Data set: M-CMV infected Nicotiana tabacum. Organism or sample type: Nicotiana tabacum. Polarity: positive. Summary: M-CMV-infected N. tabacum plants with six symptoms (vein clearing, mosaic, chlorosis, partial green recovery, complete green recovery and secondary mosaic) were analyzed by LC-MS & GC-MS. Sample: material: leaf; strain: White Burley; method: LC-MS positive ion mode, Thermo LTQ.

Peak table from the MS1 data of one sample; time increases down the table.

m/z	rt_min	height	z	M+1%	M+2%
515.4	0.96	1.9e4	1	22	-
234.1	0.96	1.5e4	-	-	-
300.1	0.97	6.4e4	1	17	-
220.2	0.97	6.3e4	1	18	-
233.2	0.97	1.7e4	-	-	-
446.2	0.97	1.1e4	1	30	-
208.1	0.98	2.3e4	-	-	-
484.3	0.98	1.3e4	1	32	-
186.1	0.99	5.0e4	-	-	-
219.1	0.99	4.9e4	-	-	-
174.1	0.99	4.5e4	-	-	-
218.2	0.99	1.5e4	-	-	-
217.1	1.00	2.5e4	-	-	-
139.1	1.00	2.5e4	-	-	-
86.0	1.00	1.7e4	-	-	-
346.1	1.00	2.1e4	1	16	-
192.2	1.03	6.0e4	1	18	27
189.1	1.03	2.2e4	-	-	-
391.2	1.04	1.9e4	-	-	-
254.0	1.04	1.4e4	-	-	-
91.0	1.05	3.5e4	-	-	-
87.0	1.05	2.6e4	-	-	-
128.1	1.05	1.4e4	-	-	-
238.2	1.06	5.0e4	1	14	-
426.9	1.06	3.8e4	1	26	11
222.0	1.06	1.7e4	-	-	-
390.0	1.06	1.4e4	-	-	-
245.2	1.07	1.5e4	-	-	-
447.9	1.08	2.9e4	-	-	-
338.3	1.08	2.7e4	-	-	-
243.0	1.08	1.8e4	-	-	-
130.1	1.09	5.3e4	-	-	-
517.9	1.09	1.7e4	-	-	-
142.2	1.10	4.3e4	-	-	-
169.1	1.10	3.1e4	-	-	-
430.4	1.10	1.5e4	-	-	-
322.1	1.10	1.1e4	-	-	-
661.9	1.11	4.6e4	1	30	30
226.0	1.11	4.5e4	-	-	-
107.1	1.11	4.5e4	-	-	-
415.1	1.11	4.2e4	1	17	5
511.1	1.11	2.9e4	-	-	-
510.1	1.11	2.8e4	-	-	-
402.7	1.11	2.7e4	-	-	-
432.1	1.11	2.2e4	1	15	-
175.1	1.11	1.8e4	-	-	-
358.2	1.11	1.6e4	-	-	-
657.2	1.11	1.6e4	-	-	-
403.3	1.11	1.5e4	-	-	-
303.2	1.11	1.5e4	-	-	-
263.2	1.11	1.4e4	-	-	-
543.0	1.11	1.3e4	-	-	-
608.1	1.11	1.2e4	-	-	-
404.9	1.11	1.1e4	-	-	-
431.0	1.12	3.5e4	-	-	-
509.2	1.12	1.1e4	-	-	-
301.9	1.13	1.2e4	-	-	-
237.1	1.13	1.0e4	-	-	-
215.2	1.14	6.0e4	-	-	-
114.1	1.14	4.2e4	-	-	-
220.3	1.14	1.6e4	-	-	-
229.2	1.15	5.7e4	1	23	-
117.0	1.15	3.1e4	-	-	-
160.1	1.15	1.7e4	-	-	-
344.2	1.15	1.6e4	1	34	-
120.2	1.15	1.4e4	-	-	-
457.2	1.15	1.2e4	-	-	-
519.1	1.15	1.1e4	-	-	-
177.1	1.15	1.1e4	-	-	-
206.1	1.16	2.8e4	-	-	-
624.2	1.16	2.4e4	1	20	-
231.1	1.16	2.1e4	-	-	-
341.3	1.16	1.5e4	1	25	-
286.2	1.16	1.4e4	-	-	-
247.1	1.16	1.3e4	-	-	-
236.0	1.16	3.2e4	-	-	-
363.0	1.16	2.9e4	1	36	-
441.9	1.16	2.0e4	-	-	-
360.2	1.16	1.5e4	-	-	-
588.9	1.17	4.2e4	-	-	-
440.7	1.17	4.0e4	-	-	-
423.2	1.17	3.2e4	-	-	-
256.1	1.17	1.5e4	-	-	-
291.9	1.17	1.0e4	-	-	-
314.1	1.18	2.9e4	-	-	-
235.3	1.19	1.6e4	-	-	-
94.0	1.20	2.1e4	-	-	-
337.7	1.20	1.1e4	-	-	-
223.1	1.21	4.2e4	-	-	-
400.9	1.21	1.5e4	-	-	-
237.0	1.21	1.5e4	-	-	-
361.0	1.22	5.3e4	1	33	-
354.8	1.22	3.5e4	-	-	-
309.4	1.22	1.1e4	-	-	-
874.7	1.22	1.1e4	-	-	-
325.0	1.23	6.3e4	-	-	-
441.0	1.23	4.2e4	-	-	-
80.2	1.23	1.8e4	-	-	-
238.8	1.23	1.1e4	-	-	-
436.1	1.24	1.4e4	-	-	-
